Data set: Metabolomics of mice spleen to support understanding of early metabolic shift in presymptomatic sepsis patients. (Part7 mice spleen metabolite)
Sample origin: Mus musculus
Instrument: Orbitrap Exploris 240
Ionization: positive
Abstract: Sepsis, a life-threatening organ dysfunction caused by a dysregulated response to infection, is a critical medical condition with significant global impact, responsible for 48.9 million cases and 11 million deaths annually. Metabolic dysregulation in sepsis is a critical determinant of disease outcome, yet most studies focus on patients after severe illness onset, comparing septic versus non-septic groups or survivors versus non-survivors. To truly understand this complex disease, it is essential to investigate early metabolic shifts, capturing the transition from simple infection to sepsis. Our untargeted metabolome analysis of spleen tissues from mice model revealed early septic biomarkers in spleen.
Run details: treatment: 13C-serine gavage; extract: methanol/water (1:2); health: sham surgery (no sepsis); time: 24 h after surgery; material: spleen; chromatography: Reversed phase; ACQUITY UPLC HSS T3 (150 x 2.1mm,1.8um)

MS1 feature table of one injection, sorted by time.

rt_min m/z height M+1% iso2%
5.50 662.697 4.4e5 98 -
5.50 581.804 4.4e5 - -
5.50 581.553 4.0e5 - -
5.50 355.198 3.2e5 - -
5.50 497.526 3.0e5 - -
5.50 825.479 2.5e5 - -
5.51 219.134 2.4e6 - -
5.51 402.271 9.7e5 - -
5.51 196.118 8.3e5 - -
5.51 775.068 6.5e5 121 -
5.51 354.115 5.2e5 - -
5.51 748.443 5.2e5 - -
5.51 640.378 5.1e5 - -
5.51 156.104 4.9e5 - -
5.51 748.242 4.9e5 - -
5.51 497.795 4.8e5 55 -
5.51 748.041 4.8e5 - -
5.51 570.666 4.6e5 - -
5.51 303.166 4.5e5 - -
5.51 325.148 4.1e5 - -
5.51 778.373 4.1e5 30 -
5.51 748.643 3.8e5 - -
5.51 934.800 3.4e5 103 -
5.51 290.171 3.3e5 - -
5.51 322.653 3.3e5 - -
5.51 644.303 3.0e5 - -
5.51 788.209 2.7e5 - -
5.51 530.953 2.5e5 - -
5.52 81.033 2.0e6 - -
5.52 117.055 1.5e6 - -
5.52 281.053 1.3e6 - -
5.52 99.044 1.2e6 - -
5.52 563.005 1.1e6 90 -
5.52 157.110 1.0e6 - -
5.52 387.272 7.3e5 - -
5.52 470.146 5.9e5 - -
5.52 343.022 5.1e5 - -
5.52 690.883 4.8e5 60 -
5.52 296.194 4.7e5 - -
5.52 137.087 4.2e5 - -
5.52 69.034 4.0e5 - -
5.52 787.956 3.2e5 136 -
5.52 126.118 2.9e5 - -
5.52 460.925 2.9e5 64 -
5.53 104.053 2.3e6 - -
5.53 359.241 5.0e5 - -
5.53 298.137 4.2e5 - -
5.53 556.346 3.5e5 99 -
5.53 689.347 2.7e5 - -
5.53 286.176 2.7e5 - -
5.54 251.106 1.4e6 - -
5.54 255.132 1.3e6 - -
5.54 282.142 6.7e5 - -
5.54 276.155 4.4e5 - -
5.56 373.281 2.6e6 - -
5.56 134.081 2.1e6 - -
5.56 565.675 1.3e6 125 -
5.56 227.139 1.1e6 - -
5.56 171.113 1.1e6 - -
5.56 474.304 8.3e5 - -
5.56 408.176 8.0e5 - -
5.56 353.216 6.5e5 - -
5.56 157.097 5.9e5 - -
5.56 389.251 5.5e5 - -
5.56 512.774 5.2e5 61 -
5.56 268.127 4.7e5 - -
5.56 403.230 4.7e5 - -
5.56 357.250 2.8e5 - -
5.56 677.054 2.8e5 - -
5.57 149.060 2.4e6 - -
5.57 131.049 1.8e6 - -
5.57 266.011 1.3e6 12 13
5.57 634.336 1.2e6 52 -
5.57 385.085 1.1e6 - -
5.57 246.145 8.1e5 - -
5.57 566.654 8.0e5 130 -
5.57 421.256 7.6e5 - -
5.57 373.208 7.1e5 - -
5.57 103.054 6.8e5 - -
5.57 418.266 6.6e5 - -
5.57 714.235 6.0e5 - -
5.57 317.182 3.9e5 - -
5.57 86.183 3.3e5 - -
5.57 86.161 3.1e5 - -
5.57 167.083 2.8e5 - -
5.57 107.049 2.5e5 - -
5.58 350.184 2.1e6 28 -
5.58 406.680 2.1e6 42 -
5.58 697.327 1.9e6 35 -
5.58 349.167 1.9e6 35 -
5.58 436.256 1.8e6 - -
5.58 390.214 1.4e6 - -
5.58 699.361 1.2e6 29 -
5.58 247.111 9.7e5 - -
5.58 86.206 5.3e5 - -
5.58 974.551 5.0e5 - -
5.58 485.308 4.6e5 - -
5.58 778.852 4.0e5 - -
5.58 972.810 3.8e5 - -
5.59 646.540 2.5e6 - -
5.59 545.810 1.9e6 58 -
5.59 646.373 1.8e6 88 -
5.59 786.430 1.6e6 - -
5.59 779.842 1.2e6 14 -
5.59 373.256 1.1e6 - -
5.59 271.109 1.1e6 - -
5.59 150.058 1.1e6 - -
5.59 778.450 1.1e6 - -
5.59 86.184 9.9e5 - -
5.59 780.244 9.9e5 13 -
5.59 778.651 9.4e5 - -
5.59 86.162 9.3e5 - -
5.59 778.250 8.6e5 - -
5.59 819.446 7.4e5 - -
5.59 819.245 6.5e5 - -
5.59 452.741 6.2e5 51 -
5.59 779.642 5.7e5 47 -
5.59 780.445 5.1e5 - -
5.59 819.044 4.8e5 - -
5.59 72.081 4.6e5 - -
5.59 86.228 4.1e5 - -
5.59 972.560 4.0e5 91 -
5.59 819.646 3.7e5 - -
5.59 361.208 3.6e5 - -
5.59 86.139 3.6e5 - -
5.59 974.300 3.6e5 176 -
5.59 787.032 3.4e5 - -
5.59 393.250 3.4e5 - -
5.59 582.267 3.3e5 - -
5.59 639.383 3.0e5 - -
5.59 783.037 3.0e5 - -
5.59 107.702 2.6e5 - -
5.59 107.674 2.6e5 - -
5.60 424.230 1.2e6 47 -
5.60 780.042 1.1e6 - -
5.60 646.875 9.3e5 - -
5.60 786.631 9.1e5 - -
5.60 786.231 9.1e5 25 -
5.60 393.733 8.9e5 - -
5.60 602.387 7.8e5 - -
5.60 646.206 7.8e5 - -
5.60 786.832 5.3e5 - -
5.60 364.209 5.2e5 82 -
5.60 417.246 4.5e5 - -
5.60 320.195 4.4e5 - -
5.60 304.150 4.1e5 - -
5.60 473.308 3.9e5 - -
5.60 730.635 2.5e5 - -
5.61 509.306 2.6e6 23 -
5.61 213.160 1.2e6 - -
5.61 310.174 7.8e5 - -
5.61 562.316 4.8e5 69 -
5.61 749.183 4.6e5 57 -
5.61 811.833 2.8e5 - -
5.61 655.526 2.6e5 - -
5.62 801.051 2.5e6 19 -
5.62 260.160 2.5e6 13 -
5.62 801.653 1.6e6 - -
5.62 800.851 1.1e6 - -
5.62 671.135 1.1e6 41 -
5.62 801.853 9.5e5 - -
5.62 406.201 7.4e5 - -
5.62 685.391 7.2e5 50 -
5.62 667.710 5.5e5 76 -
5.62 803.854 4.8e5 - -
5.62 282.142 4.8e5 - -
5.62 804.055 4.7e5 - -
5.62 685.140 4.6e5 117 -
5.62 667.878 4.3e5 - -
5.62 749.434 4.1e5 - -
5.62 804.256 3.9e5 - -
5.62 242.150 3.8e5 - -
5.62 86.096 3.7e5 - -
5.62 630.008 3.4e5 60 -
5.62 812.034 3.1e5 - -
5.62 382.163 2.8e5 - -
5.63 496.257 2.6e6 48 -
5.63 785.246 2.4e6 56 -
5.63 283.129 1.7e6 - -
5.63 485.359 1.4e6 - -
5.63 384.685 1.0e6 44 -
5.63 442.199 9.3e5 47 -
5.63 654.874 7.4e5 - -
5.63 654.707 7.1e5 92 -
5.63 670.884 7.1e5 122 -
5.63 316.212 6.3e5 - -
5.63 157.134 6.1e5 - -
5.63 318.166 6.0e5 - -
5.63 225.121 5.6e5 - -
5.63 788.450 5.0e5 - -
5.63 321.099 4.9e5 - -
5.63 796.631 4.9e5 - -
5.63 788.651 4.3e5 - -
5.63 654.540 3.7e5 - -
5.63 796.230 3.7e5 - -
5.63 790.044 3.6e5 - -
5.63 789.843 3.5e5 - -
5.63 894.177 3.5e5 139 -
5.63 522.296 3.3e5 104 -
5.63 788.851 3.1e5 - -
5.63 720.005 3.0e5 - -
5.63 719.862 3.0e5 - -
5.63 796.028 2.8e5 - -
5.63 788.049 2.7e5 - -
5.63 312.153 2.5e5 - -
5.64 136.076 1.8e6 - -
5.64 320.182 1.5e6 - -
5.64 688.895 1.2e6 45 -
5.64 290.171 9.0e5 - -
5.64 342.164 7.8e5 - -
5.64 399.266 7.3e5 - -
5.64 347.177 6.5e5 35 -
5.64 688.644 5.9e5 132 -
5.64 475.288 5.6e5 - -
5.64 236.092 5.2e5 - -
5.64 850.497 4.6e5 72 -
5.64 796.430 4.1e5 - -
5.64 788.250 4.1e5 - -
5.64 850.748 3.6e5 - -
5.64 340.198 3.6e5 - -
5.64 790.244 3.2e5 - -
5.64 655.208 3.2e5 - -
5.66 331.234 1.4e6 - -
5.66 542.837 6.6e5 55 -
5.66 415.279 3.5e5 - -
5.67 692.043 1.4e6 112 -
5.67 286.176 1.4e6 - -
5.67 324.192 9.3e5 - -
5.67 319.140 7.5e5 - -
5.67 306.179 6.4e5 - -
5.67 303.132 4.7e5 - -
5.67 611.351 4.3e5 - -
5.67 379.209 3.8e5 - -
5.67 547.309 3.8e5 - -
5.67 345.213 3.7e5 - -
5.67 608.314 3.1e5 100 -
5.68 536.804 2.0e6 55 -
5.68 359.240 1.6e6 - -
5.68 401.287 1.5e6 - -
5.68 89.060 9.6e5 - -
5.68 133.086 8.7e5 - -
5.68 217.105 6.2e5 - -
5.68 769.024 5.1e5 - -
5.68 317.210 5.1e5 58 -
5.68 358.205 4.9e5 63 -
5.68 382.245 4.7e5 - -
5.68 189.123 4.4e5 - -
5.68 762.638 4.2e5 - -
5.68 632.369 4.1e5 - -
5.68 301.116 3.7e5 - -
5.68 475.312 3.6e5 - -
5.68 274.176 3.3e5 - -
5.68 177.112 3.3e5 - -
5.68 479.500 2.7e5 - -
5.68 516.314 2.5e5 - -
5.69 947.047 2.0e6 78 -
5.69 292.133 1.9e6 - -
5.69 496.628 1.5e6 79 -
5.69 132.102 1.2e6 - -
5.69 173.128 1.0e6 - -
5.69 201.123 8.8e5 - -
5.69 632.035 8.6e5 - -
5.69 631.868 8.6e5 62 -
5.69 744.439 7.3e5 88 -
5.69 346.137 7.1e5 - -
5.69 768.823 5.6e5 18 -
5.69 760.843 4.9e5 - -
5.69 357.213 4.7e5 - -
5.69 769.225 4.7e5 - -
5.69 761.044 4.4e5 - -
5.69 762.436 4.4e5 - -
5.69 269.653 4.3e5 - -
5.69 319.059 4.1e5 - -
5.69 631.700 4.1e5 - -
5.69 401.240 4.0e5 - -
5.69 761.244 3.7e5 - -
5.69 84.250 3.5e5 - -
5.69 769.424 3.5e5 - -
5.69 222.144 3.5e5 - -
5.69 84.227 3.1e5 - -
5.69 331.198 2.9e5 - -
5.69 760.642 2.7e5 - -
5.69 952.794 2.6e5 83 -
5.70 351.166 4.2e5 - -
5.70 345.250 3.7e5 - -
5.70 418.907 3.3e5 75 -
5.70 762.838 3.2e5 - -
5.70 608.972 2.5e5 - -
5.71 853.155 2.8e5 128 -
5.71 437.250 2.7e5 - -
5.71 478.807 2.6e5 - -
5.72 778.250 2.6e6 10 -
5.72 778.651 2.1e6 - -
5.72 233.150 1.9e6 - -
5.72 778.853 1.3e6 - -
5.72 778.049 1.1e6 55 -
5.72 318.202 9.8e5 - -
5.72 972.812 8.8e5 - -
5.72 562.315 6.5e5 56 -
5.72 648.710 4.7e5 100 -
5.72 640.368 4.6e5 - -
5.72 565.260 3.6e5 - -
5.72 972.310 3.4e5 81 -
5.72 648.541 3.4e5 155 -
5.72 213.160 2.6e5 - -
5.73 768.040 2.7e6 - -
5.73 768.241 2.5e6 - -
5.73 599.677 2.4e6 94 -
5.73 72.081 2.4e6 - -
5.73 959.798 2.2e6 93 -
5.73 768.442 2.0e6 - -
5.73 783.845 1.8e6 - -
5.73 783.644 1.7e6 12 -
5.73 225.121 1.6e6 - -
5.73 784.045 1.4e6 - -
5.73 768.642 1.4e6 - -
5.73 959.547 1.4e6 88 -
5.73 268.127 1.3e6 - -
5.73 229.118 1.2e6 - -
5.73 767.839 1.1e6 52 -
5.73 784.246 9.5e5 - -
5.73 972.560 8.9e5 79 -
5.73 783.444 8.9e5 50 -
5.73 104.071 8.5e5 - -
5.73 317.161 8.3e5 - -
5.73 654.028 7.5e5 82 -
5.73 228.134 5.2e5 - -
5.73 630.350 3.4e5 114 -
5.73 346.197 3.3e5 - -
5.73 352.198 3.3e5 - -
5.73 212.092 2.9e5 - -
5.73 430.303 2.5e5 - -
5.74 384.772 9.9e5 57 -
5.74 308.158 6.0e5 - -
5.74 810.843 6.0e5 - -
5.74 373.281 5.6e5 - -
5.74 652.709 5.0e5 96 -
5.74 187.108 2.9e5 - -
5.74 456.762 2.8e5 - -
5.75 607.327 2.7e6 80 -
5.75 442.267 2.6e6 55 -
5.75 442.518 2.3e6 28 -
5.75 596.681 1.7e6 93 -
5.75 666.717 1.4e6 - -
5.75 804.255 1.3e6 - -
5.75 788.249 1.3e6 - -
5.75 804.054 1.3e6 - -
5.75 582.300 1.2e6 27 -
5.75 666.551 1.2e6 111 -
5.75 606.991 1.2e6 - -
5.75 788.650 1.1e6 - -
5.75 804.456 8.5e5 - -
5.75 803.854 8.3e5 36 -
5.75 810.644 7.8e5 - -
5.75 666.384 6.2e5 25 -
5.75 667.052 5.8e5 - -
5.75 802.663 5.6e5 - -
5.75 810.241 5.4e5 - -
5.75 788.852 5.4e5 - -
5.75 614.654 5.4e5 92 -
5.75 802.863 4.7e5 - -
5.75 804.656 4.4e5 - -
5.75 425.222 4.4e5 58 -
5.75 485.236 4.1e5 - -
5.75 811.043 3.8e5 - -
5.75 88.852 3.6e5 - -
5.75 456.293 3.4e5 - -
5.75 495.267 3.3e5 - -
5.75 88.896 3.3e5 - -
5.75 803.064 2.9e5 - -
5.75 602.003 2.7e5 - -
5.75 675.703 2.6e5 - -
5.75 455.997 2.6e5 - -
5.75 316.187 2.5e5 - -
5.77 788.450 1.3e6 - -
5.77 162.076 1.2e6 - -
5.77 275.124 8.6e5 - -
5.77 802.462 7.2e5 - -
5.77 810.442 6.9e5 - -
5.77 788.048 6.3e5 - -
5.77 469.793 3.7e5 - -
5.77 360.870 2.9e5 - -
5.77 803.655 2.9e5 - -
5.77 802.264 2.8e5 - -
5.78 595.325 8.8e5 71 -
5.78 412.219 7.2e5 - -
5.78 283.126 7.1e5 - -
5.78 401.287 4.9e5 - -
5.78 292.129 4.9e5 - -
5.78 360.213 4.1e5 - -
5.78 359.241 2.8e5 - -
5.78 614.944 2.7e5 - -
5.79 282.142 1.5e6 12 -
5.79 242.100 1.1e6 - -
5.79 373.208 8.3e5 - -
5.79 288.192 4.5e5 - -
5.79 612.820 2.6e5 - -
5.79 202.107 2.5e5 - -
5.80 259.105 1.9e6 13 -
5.80 404.229 1.3e6 24 -
